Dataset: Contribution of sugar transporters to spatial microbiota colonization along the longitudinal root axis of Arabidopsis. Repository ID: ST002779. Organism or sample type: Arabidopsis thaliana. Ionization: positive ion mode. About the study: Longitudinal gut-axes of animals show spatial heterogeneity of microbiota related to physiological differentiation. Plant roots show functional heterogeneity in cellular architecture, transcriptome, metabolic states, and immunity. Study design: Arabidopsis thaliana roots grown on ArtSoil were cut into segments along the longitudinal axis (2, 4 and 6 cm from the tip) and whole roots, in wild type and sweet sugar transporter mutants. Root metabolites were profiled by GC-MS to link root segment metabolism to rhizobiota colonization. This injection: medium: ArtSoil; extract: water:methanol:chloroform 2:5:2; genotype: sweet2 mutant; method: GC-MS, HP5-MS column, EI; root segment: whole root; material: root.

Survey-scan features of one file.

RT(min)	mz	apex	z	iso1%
9.91	155.2	8.1e3	-	-
9.91	154.1	6.2e3	-	-
9.91	82.1	4.8e3	-	-
9.91	169.2	4.6e3	-	-
9.91	96.0	2.9e3	-	-
9.91	228.1	8.4e3	1	17
9.91	89.0	3.8e3	-	-
9.91	67.0	3.3e3	-	-
9.91	173.0	2.4e3	-	-
9.92	157.0	3.6e3	-	-
9.93	142.1	3.7e3	-	-
9.95	174.0	3.9e3	-	-
9.97	228.0	2.0e3	-	-
9.98	156.0	2.9e3	-	-
9.98	238.0	2.0e3	-	-
9.99	337.1	4.1e3	1	35
9.99	181.0	3.2e3	-	-
9.99	153.0	2.4e3	-	-
9.99	283.1	6.3e3	1	27
9.99	266.9	8.1e3	1	27
9.99	129.0	2.8e3	-	-
9.99	357.0	2.0e3	1	30
9.99	281.0	1.3e4	1	32
9.99	355.0	8.1e3	-	-
9.99	261.0	5.8e3	1	27
9.99	443.2	4.6e3	1	45
9.99	158.0	3.8e3	-	-
9.99	356.0	3.3e3	-	-
9.99	97.0	2.8e3	-	-
9.99	207.0	2.7e3	-	-
9.99	205.0	1.8e3	-	-
10.00	191.0	3.8e3	1	23
10.00	239.0	3.9e3	1	24
10.00	254.0	3.2e3	-	-
10.01	146.1	3.7e3	-	-
10.03	72.1	9.1e3	-	-
10.03	114.1	8.1e3	-	-
10.03	128.1	5.5e3	-	-
10.03	111.1	4.8e3	-	-
10.03	103.0	4.2e3	-	-
10.03	95.0	2.5e3	-	-
10.04	145.1	1.4e4	-	-
10.04	143.0	5.6e3	-	-
10.04	303.1	2.5e3	1	30
10.04	219.1	2.4e3	-	-
10.05	243.0	2.3e3	-	-
10.06	181.0	2.7e3	-	-
10.06	139.0	2.1e3	-	-
10.06	156.0	1.8e3	-	-
10.07	220.1	1.2e4	1	24
10.07	154.0	3.0e3	-	-
10.07	102.0	3.1e3	-	-
10.07	275.2	1.8e3	-	-
10.08	130.0	8.5e3	-	-
10.08	129.1	6.8e3	-	-
10.08	141.0	4.5e3	-	-
10.08	143.1	5.8e3	1	18
10.08	159.0	3.7e3	-	-
10.08	125.1	2.0e3	-	-
10.08	83.0	2.3e3	-	-
10.09	104.0	1.9e3	-	-
10.09	217.0	1.8e3	-	-
10.14	141.0	2.7e3	-	-
10.14	143.1	3.1e3	-	-
10.14	99.1	2.2e3	-	-
10.14	169.1	1.8e3	-	-
10.14	219.1	2.4e3	1	25
10.17	114.0	5.8e3	-	-
10.17	114.1	5.7e3	-	-
10.17	72.1	3.8e3	-	-
10.21	373.1	1.0e4	1	33
10.21	140.0	1.9e3	-	-
10.21	129.1	2.7e3	-	-
10.21	185.1	1.8e3	-	-
10.22	146.0	2.4e3	-	-
10.22	159.1	2.2e3	-	-
10.22	117.0	1.2e4	1	16
10.22	116.1	1.0e4	-	-
10.22	245.1	5.7e3	1	24
10.22	234.1	2.9e3	1	24
10.22	144.0	2.3e3	-	-
10.22	262.1	2.1e3	1	25
10.22	202.0	2.3e3	1	25
10.22	220.1	2.0e3	-	-
10.23	100.0	2.5e3	-	-
10.24	102.0	5.2e3	-	-
10.24	125.0	2.7e3	-	-
10.25	218.1	2.9e3	1	26
10.27	228.0	3.4e3	1	19
10.28	189.0	2.2e3	-	-
10.29	86.0	1.8e3	-	-
10.29	174.1	6.9e3	-	-
10.29	248.1	6.5e3	1	27
10.29	290.1	2.0e3	1	29
10.29	175.1	2.1e3	-	-
10.32	129.1	2.7e3	-	-
10.32	257.0	2.0e3	1	23
10.33	185.1	2.0e3	-	-
10.38	129.1	2.8e3	-	-
10.39	218.1	1.6e4	1	21
10.40	201.1	1.8e3	1	23
10.44	257.1	6.7e3	-	-
10.45	142.0	3.2e3	-	-
10.46	258.0	1.9e3	-	-
10.49	156.0	2.3e3	-	-
10.51	117.0	6.1e3	-	-
10.51	132.0	3.1e3	-	-
10.52	229.1	7.5e3	1	18
10.52	129.0	2.5e3	-	-
10.53	218.1	1.9e3	-	-
10.54	142.0	2.9e3	-	-
10.55	84.1	2.2e3	-	-
10.55	71.1	9.1e3	-	-
10.56	85.1	7.3e3	-	-
10.56	99.1	3.1e3	-	-
10.56	70.0	3.1e3	-	-
10.56	113.1	2.7e3	-	-
10.56	141.0	2.0e3	-	-
10.57	103.0	3.5e3	-	-
10.57	337.1	3.2e3	1	27
10.57	352.1	2.5e3	1	34
10.57	82.0	1.9e3	-	-
10.58	224.1	9.5e3	1	14
10.58	283.2	5.4e3	1	29
10.58	184.0	3.7e3	-	-
10.58	111.0	2.1e3	-	-
10.58	129.1	7.7e3	-	-
10.58	157.0	6.0e3	1	15
10.58	83.0	2.7e3	-	-
10.59	209.0	2.6e3	1	22
10.59	253.0	2.4e3	-	-
10.59	211.0	2.1e3	1	25
10.60	252.0	5.9e3	-	-
10.61	207.0	5.0e3	1	18
10.63	97.0	1.9e3	-	-
10.64	350.1	5.6e3	1	35
10.66	144.0	2.6e3	-	-
10.67	142.0	2.3e3	-	-
10.71	141.0	1.9e3	-	-
10.72	255.1	9.6e3	1	22
10.78	155.1	1.6e4	1	16
10.79	179.0	1.0e4	1	17
10.79	253.0	9.2e3	1	21
10.79	133.0	5.8e3	-	-
10.79	227.0	4.5e3	1	20
10.79	136.0	2.9e3	-	-
10.79	134.9	2.1e3	-	-
10.79	237.0	1.9e3	1	28
10.79	243.0	4.7e3	1	17
10.79	225.0	3.6e3	-	-
10.79	269.0	2.3e3	-	-
10.82	142.0	5.7e3	-	-
10.82	206.0	4.5e3	-	-
10.82	283.1	2.8e3	1	26
10.82	352.1	1.9e3	1	36
10.83	337.1	2.3e3	1	30
10.83	100.0	1.9e3	-	-
10.86	188.1	1.9e3	-	-
10.87	97.0	2.3e3	-	-
10.88	146.0	1.9e3	-	-
10.89	326.9	1.1e4	1	34
10.89	415.0	9.6e3	1	44
10.89	505.1	3.4e3	1	34
10.89	417.0	3.3e3	1	29
10.89	503.1	7.6e3	1	51
10.89	341.0	7.5e3	1	33
10.89	399.0	4.2e3	-	-
10.89	399.9	2.0e3	-	-
10.89	324.9	1.9e3	-	-
10.90	271.1	8.0e3	1	29
10.91	155.1	2.7e3	-	-
10.91	70.1	3.8e3	-	-
10.91	83.0	2.0e3	-	-
10.91	71.1	1.4e4	-	-
10.91	85.1	1.2e4	1	13
10.91	113.1	4.4e3	-	-
10.91	98.0	2.8e3	-	-
10.92	99.1	5.8e3	-	-
10.92	205.0	2.3e3	-	-
10.92	61.0	2.2e3	-	-
10.92	171.0	1.3e4	1	16
10.92	72.1	8.0e3	-	-
10.92	134.0	6.8e3	-	-
10.92	116.0	3.9e3	-	-
10.92	102.0	3.3e3	-	-
10.92	163.0	2.8e3	-	-
10.92	141.1	1.8e3	-	-
10.93	217.0	1.6e4	1	24
10.93	117.0	1.6e4	1	16
10.93	263.1	1.5e4	1	25
10.93	131.0	1.4e4	-	-
10.93	143.0	8.6e3	1	16
10.93	221.1	7.7e3	-	-
10.93	319.1	7.6e3	-	-
10.93	207.0	5.7e3	1	25
10.93	129.0	4.0e3	-	-
10.93	135.0	3.9e3	-	-
10.93	203.0	3.6e3	-	-
10.93	132.0	3.1e3	-	-
10.93	115.0	2.8e3	-	-
